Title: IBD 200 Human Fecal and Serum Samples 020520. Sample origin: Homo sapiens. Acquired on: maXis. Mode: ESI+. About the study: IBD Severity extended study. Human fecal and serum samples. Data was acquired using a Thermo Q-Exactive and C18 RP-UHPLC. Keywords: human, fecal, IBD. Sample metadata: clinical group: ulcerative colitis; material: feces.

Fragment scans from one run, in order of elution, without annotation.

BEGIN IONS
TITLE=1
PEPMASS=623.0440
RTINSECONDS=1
540.007 999
477.991 363
558.017 329
475.995 217
455.988 174
393.971 168
413.978 137
415.972 117
541.010 111
331.954 90
351.959 67
289.942 66
457.980 55
END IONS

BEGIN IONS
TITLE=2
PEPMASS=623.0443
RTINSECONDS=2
540.007 999
477.988 385
558.018 299
393.971 204
455.987 180
475.993 178
541.009 147
415.972 141
413.977 134
331.952 82
457.984 65
351.960 61
END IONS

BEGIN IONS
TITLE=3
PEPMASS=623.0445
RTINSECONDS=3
540.007 999
477.989 357
558.016 301
393.970 214
475.994 176
455.987 154
415.973 106
541.008 104
413.977 95
331.954 82
351.959 61
289.942 53
478.991 49
457.983 47
END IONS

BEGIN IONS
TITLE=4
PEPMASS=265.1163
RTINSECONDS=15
122.071 999
144.047 331
98.975 210
81.044 179
123.072 58
80.047 47
84.081 45
END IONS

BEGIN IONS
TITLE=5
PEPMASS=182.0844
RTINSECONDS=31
91.054 999
107.049 286
77.038 229
95.049 221
119.048 185
105.044 110
123.044 89
92.057 71
136.075 62
65.038 61
118.065 42
94.042 35
103.054 31
END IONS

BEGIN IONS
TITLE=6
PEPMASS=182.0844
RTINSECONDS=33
91.054 999
95.049 242
107.048 231
77.038 230
119.048 158
105.043 131
123.043 112
65.038 86
92.058 55
136.075 54
117.057 40
79.055 33
56.942 32
97.967 32
END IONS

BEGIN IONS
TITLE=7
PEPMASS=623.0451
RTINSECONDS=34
540.006 999
477.989 373
558.017 287
393.970 194
475.994 184
455.988 170
415.971 133
413.977 132
541.008 100
331.953 80
457.984 68
351.960 68
478.985 45
602.022 44
END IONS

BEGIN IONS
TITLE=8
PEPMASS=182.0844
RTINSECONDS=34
91.054 999
95.048 196
77.038 186
119.048 176
107.048 148
105.045 93
123.042 82
65.037 51
117.057 38
92.057 37
END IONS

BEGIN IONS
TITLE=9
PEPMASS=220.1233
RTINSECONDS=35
148.061 999
119.035 518
136.061 128
121.050 87
149.063 55
162.077 53
END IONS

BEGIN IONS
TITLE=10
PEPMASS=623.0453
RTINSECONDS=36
540.007 999
477.989 317
558.016 297
393.969 183
455.988 172
475.995 161
415.973 127
413.976 103
541.006 85
331.954 83
351.962 79
457.982 51
289.946 49
478.984 45
END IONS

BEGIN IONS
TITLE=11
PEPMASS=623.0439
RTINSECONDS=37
540.006 999
477.990 343
558.018 337
455.988 184
475.994 178
393.969 170
415.973 134
413.977 123
541.008 113
331.951 88
351.958 72
457.981 62
289.942 45
END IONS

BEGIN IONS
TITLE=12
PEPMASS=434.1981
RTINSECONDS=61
169.097 999
201.070 782
127.086 296
323.154 255
151.085 229
392.177 216
240.171 205
257.199 158
374.164 157
159.058 141
304.114 138
107.994 130
289.171 112
416.187 104
END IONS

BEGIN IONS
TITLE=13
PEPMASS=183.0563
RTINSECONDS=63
97.968 999
113.965 219
128.935 165
118.941 135
56.942 120
139.007 98
126.969 83
141.955 79
130.969 75
95.086 68
116.970 63
95.973 60
100.931 58
72.938 57
END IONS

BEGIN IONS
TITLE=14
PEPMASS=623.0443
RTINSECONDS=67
540.006 999
477.989 398
558.016 331
475.993 187
393.973 182
455.986 165
413.977 146
415.971 144
541.011 104
331.952 76
457.981 62
478.992 50
351.960 48
END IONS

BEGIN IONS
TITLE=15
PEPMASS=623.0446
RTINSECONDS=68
540.006 999
477.990 386
558.016 363
475.993 204
393.970 197
455.987 166
541.010 125
413.976 114
415.973 100
331.953 97
351.960 64
457.981 59
559.018 48
END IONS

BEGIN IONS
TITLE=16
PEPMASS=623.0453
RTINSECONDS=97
540.005 999
477.988 368
558.017 319
475.994 229
393.971 155
455.987 132
415.973 131
541.007 117
413.977 106
331.952 70
457.979 66
351.963 60
395.970 41
END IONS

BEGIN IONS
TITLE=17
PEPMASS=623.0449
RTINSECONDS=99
540.006 999
477.989 354
558.015 264
475.994 186
393.970 173
455.989 157
541.009 142
331.953 95
415.973 93
413.976 80
351.960 62
457.985 57
353.955 45
559.020 44
END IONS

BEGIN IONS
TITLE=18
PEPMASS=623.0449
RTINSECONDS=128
540.006 999
477.990 333
558.017 316
475.994 229
393.970 193
455.987 155
413.975 119
415.973 116
541.008 106
331.952 94
289.943 57
351.960 55
457.982 54
395.966 44
END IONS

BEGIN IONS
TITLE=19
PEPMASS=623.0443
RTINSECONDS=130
540.007 999
477.989 342
558.016 268
475.993 165
455.988 159
393.970 145
415.973 127
413.976 119
541.007 106
331.953 66
351.958 65
291.940 52
289.943 50
559.018 44
END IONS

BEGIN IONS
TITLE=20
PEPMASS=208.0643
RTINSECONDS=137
144.044 999
148.038 304
162.054 292
116.048 149
89.038 66
79.051 53
107.046 53
145.047 42
END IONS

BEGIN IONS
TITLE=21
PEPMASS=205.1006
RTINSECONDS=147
118.064 999
115.054 530
143.073 471
117.057 335
142.065 315
91.054 250
132.080 231
146.060 217
130.064 189
144.081 113
90.045 99
140.048 72
119.067 55
170.058 44
END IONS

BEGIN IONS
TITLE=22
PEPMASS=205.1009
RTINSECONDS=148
118.064 999
143.072 676
115.053 420
117.056 396
91.054 335
142.065 249
146.060 236
132.079 214
130.065 198
144.078 132
170.059 111
119.068 101
116.059 77
131.071 54
END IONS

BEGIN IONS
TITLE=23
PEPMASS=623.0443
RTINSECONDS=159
540.007 999
477.989 366
558.016 352
475.994 196
393.971 190
455.988 156
415.972 128
331.952 104
413.976 104
541.006 97
351.959 67
457.984 52
290.930 43
END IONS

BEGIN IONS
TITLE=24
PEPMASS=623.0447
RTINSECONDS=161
540.006 999
558.017 345
477.990 320
393.969 193
455.989 167
475.992 164
415.972 126
413.977 124
331.954 116
541.010 91
351.961 64
353.955 47
457.989 44
END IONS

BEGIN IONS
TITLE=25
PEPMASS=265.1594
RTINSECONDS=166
120.080 999
103.054 457
121.083 155
93.069 82
84.080 51
91.051 46
152.070 33
134.060 32
END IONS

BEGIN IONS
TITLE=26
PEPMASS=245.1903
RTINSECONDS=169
86.096 999
69.070 204
84.081 101
118.063 82
129.068 67
70.064 55
83.064 55
120.078 49
110.977 47
102.092 42
END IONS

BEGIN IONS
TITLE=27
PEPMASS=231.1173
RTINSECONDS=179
143.073 999
158.096 589
168.080 529
156.081 348
130.066 243
144.075 231
118.067 169
154.064 160
146.060 147
117.058 120
167.070 115
159.101 87
157.087 86
115.053 83
END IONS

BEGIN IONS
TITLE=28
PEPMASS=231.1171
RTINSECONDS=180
143.072 999
158.096 898
168.080 553
130.065 373
156.080 230
144.079 214
117.057 149
167.074 131
154.064 120
118.063 118
115.054 111
157.087 97
169.085 87
159.098 82
END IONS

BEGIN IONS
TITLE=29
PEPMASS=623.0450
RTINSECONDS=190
540.005 999
477.988 330
558.017 326
393.969 177
475.993 177
413.976 161
455.987 144
415.974 132
541.007 84
331.957 84
457.984 62
351.958 60
289.943 58
END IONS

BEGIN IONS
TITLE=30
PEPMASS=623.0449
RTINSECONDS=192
540.006 999
477.990 390
558.018 325
455.987 197
475.993 189
393.972 170
415.973 150
413.978 128
541.008 119
331.954 72
351.958 59
289.941 58
291.938 49
478.982 43
END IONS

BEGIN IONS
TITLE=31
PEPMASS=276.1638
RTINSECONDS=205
120.080 999
103.055 156
86.097 118
265.086 85
210.952 67
274.107 67
247.072 56
163.086 55
END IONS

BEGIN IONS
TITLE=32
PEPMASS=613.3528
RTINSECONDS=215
173.128 999
610.309 982
223.153 834
214.118 817
129.102 678
215.143 582
452.895 547
110.066 513
507.067 504
END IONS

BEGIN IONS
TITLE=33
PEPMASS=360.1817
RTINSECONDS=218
86.097 999
199.179 645
308.161 367
END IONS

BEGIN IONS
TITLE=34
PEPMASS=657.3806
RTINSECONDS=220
654.334 999
215.133 985
378.995 931
428.214 931
400.219 917
229.152 862
528.129 821
241.042 808
137.078 780
371.008 780
END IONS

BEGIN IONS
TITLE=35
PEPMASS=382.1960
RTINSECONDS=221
86.097 999
120.080 684
176.108 579
221.131 484
233.143 345
END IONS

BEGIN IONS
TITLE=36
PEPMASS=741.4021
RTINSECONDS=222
536.071 999
END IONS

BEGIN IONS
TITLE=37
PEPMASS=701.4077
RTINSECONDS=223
698.361 999
644.012 980
699.374 391
END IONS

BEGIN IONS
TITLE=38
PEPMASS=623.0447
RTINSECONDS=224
540.006 999
477.989 324
558.017 314
475.995 174
393.969 160
455.989 159
413.975 115
415.973 100
541.007 98
331.955 77
351.958 57
457.983 52
478.992 48
289.941 45
END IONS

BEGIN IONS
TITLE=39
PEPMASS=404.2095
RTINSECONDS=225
187.087 999
87.047 986
204.003 904
345.270 837
END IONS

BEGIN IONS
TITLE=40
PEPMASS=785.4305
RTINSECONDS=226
785.413 999
END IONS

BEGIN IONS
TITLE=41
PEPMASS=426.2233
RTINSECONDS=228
120.079 999
423.204 456
424.208 435
234.128 377
166.088 344
217.095 315
424.162 307
181.022 294
205.079 290
423.709 261
176.070 257
130.064 236
227.180 236
END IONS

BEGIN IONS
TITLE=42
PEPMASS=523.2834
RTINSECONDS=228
520.253 999
520.764 686
521.267 481
263.137 456
97.065 393
229.154 326
521.200 309
399.136 301
265.135 288
377.753 276
291.168 263
396.322 263
213.132 255
460.226 255
END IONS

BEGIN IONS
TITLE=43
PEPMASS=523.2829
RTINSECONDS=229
520.764 999
133.083 737
520.276 606
215.137 494
521.275 410
263.133 378
287.154 291
182.082 276
229.148 258
180.101 251
521.156 247
152.103 243
195.120 243
283.171 243
END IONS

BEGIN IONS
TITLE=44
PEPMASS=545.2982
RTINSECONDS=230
542.282 999
542.782 741
133.084 486
187.108 313
89.060 295
229.152 267
159.087 243
180.104 222
393.125 219
543.281 216
195.122 212
494.572 188
300.923 185
436.525 185
END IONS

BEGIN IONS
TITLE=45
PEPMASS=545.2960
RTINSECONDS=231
542.276 999
542.778 561
133.085 487
89.059 436
543.273 216
229.156 175
532.266 154
525.292 145
134.089 142
482.183 140
417.136 136
120.078 135
301.153 131
371.172 126
END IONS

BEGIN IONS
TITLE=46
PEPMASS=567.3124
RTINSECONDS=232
564.291 999
564.791 961
133.084 776
565.292 535
229.153 335
339.170 297
243.122 246
89.058 238
393.206 221
177.109 205
331.167 205
556.816 200
134.089 188
371.166 180
END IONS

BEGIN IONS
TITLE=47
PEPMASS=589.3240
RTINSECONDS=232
589.316 999
586.300 154
287.148 120
89.060 87
587.331 84
375.210 67
481.255 63
247.113 57
586.799 55
END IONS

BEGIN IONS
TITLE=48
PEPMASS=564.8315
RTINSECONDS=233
89.059 999
133.083 671
562.339 538
419.225 477
252.125 472
183.087 455
437.237 427
195.123 383
272.121 372
563.233 355
201.118 350
261.128 350
283.171 350
86.098 316
END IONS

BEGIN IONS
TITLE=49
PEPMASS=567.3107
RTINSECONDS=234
564.288 999
89.059 879
564.789 845
177.112 479
229.156 416
565.303 391
133.085 283
217.106 260
173.079 258
261.138 253
195.125 217
339.166 194
437.242 181
375.210 169
END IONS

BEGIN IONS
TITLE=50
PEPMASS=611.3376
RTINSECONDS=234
608.322 999
303.086 935
608.810 652
304.092 420
609.314 364
133.085 356
303.165 356
180.098 300
205.106 274
413.118 274
349.175 253
534.027 244
END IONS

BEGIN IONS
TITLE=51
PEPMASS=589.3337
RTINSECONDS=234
586.306 999
586.802 845
587.312 552
89.059 459
217.113 281
86.096 272
305.155 257
178.115 251
349.185 238
199.094 211
229.158 211
549.585 208
173.076 202
265.158 193
END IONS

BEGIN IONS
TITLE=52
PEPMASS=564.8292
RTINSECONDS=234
133.087 999
89.059 973
177.105 865
113.059 592
239.147 522
437.227 477
507.286 464
235.114 433
562.333 426
556.802 407
155.070 388
283.183 382
263.142 375
380.200 369
END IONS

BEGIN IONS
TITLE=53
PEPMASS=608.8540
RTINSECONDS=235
303.086 999
147.064 77
304.091 77
465.141 74
413.126 73
263.052 67
345.100 61
129.054 58
414.116 53
431.132 44
263.141 38
281.068 32
END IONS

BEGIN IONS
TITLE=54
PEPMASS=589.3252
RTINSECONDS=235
586.306 999
586.809 718
89.059 649
133.087 513
305.156 236
261.130 190
587.804 179
437.230 176
587.314 151
227.175 144
375.194 121
177.115 102
87.044 101
441.238 97
END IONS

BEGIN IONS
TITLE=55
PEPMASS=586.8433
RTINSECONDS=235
305.156 999
177.113 828
133.086 801
310.212 677
437.230 677
134.088 643
393.204 602
578.808 595
89.060 589
331.178 589
265.150 479
306.153 479
371.229 466
227.107 459
END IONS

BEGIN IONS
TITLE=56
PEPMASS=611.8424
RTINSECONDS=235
303.086 999
304.089 141
129.053 107
133.086 105
465.135 99
345.097 55
177.111 48
369.096 47
263.057 45
89.059 44
315.087 43
85.029 43
449.149 42
147.063 41
END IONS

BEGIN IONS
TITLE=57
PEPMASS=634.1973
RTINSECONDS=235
331.103 999
483.101 549
86.097 331
305.158 318
325.065 272
355.102 263
END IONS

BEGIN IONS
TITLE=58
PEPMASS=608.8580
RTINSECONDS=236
303.085 999
89.059 111
304.086 99
133.086 93
345.099 93
305.158 77
85.027 69
177.117 59
413.121 54
449.139 54
369.103 48
195.122 48
261.130 47
600.328 46
END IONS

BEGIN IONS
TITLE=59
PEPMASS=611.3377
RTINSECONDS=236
303.087 999
608.313 330
89.059 224
304.089 210
608.819 183
133.085 175
609.319 136
177.112 131
129.054 85
221.139 68
465.137 56
345.098 55
287.148 53
147.065 50
END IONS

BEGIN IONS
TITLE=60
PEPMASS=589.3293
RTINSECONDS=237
133.086 999
89.059 818
586.803 475
243.121 352
587.307 349
586.302 341
177.114 304
375.206 285
90.063 270
239.149 257
134.089 240
262.124 196
287.151 185
199.094 170
END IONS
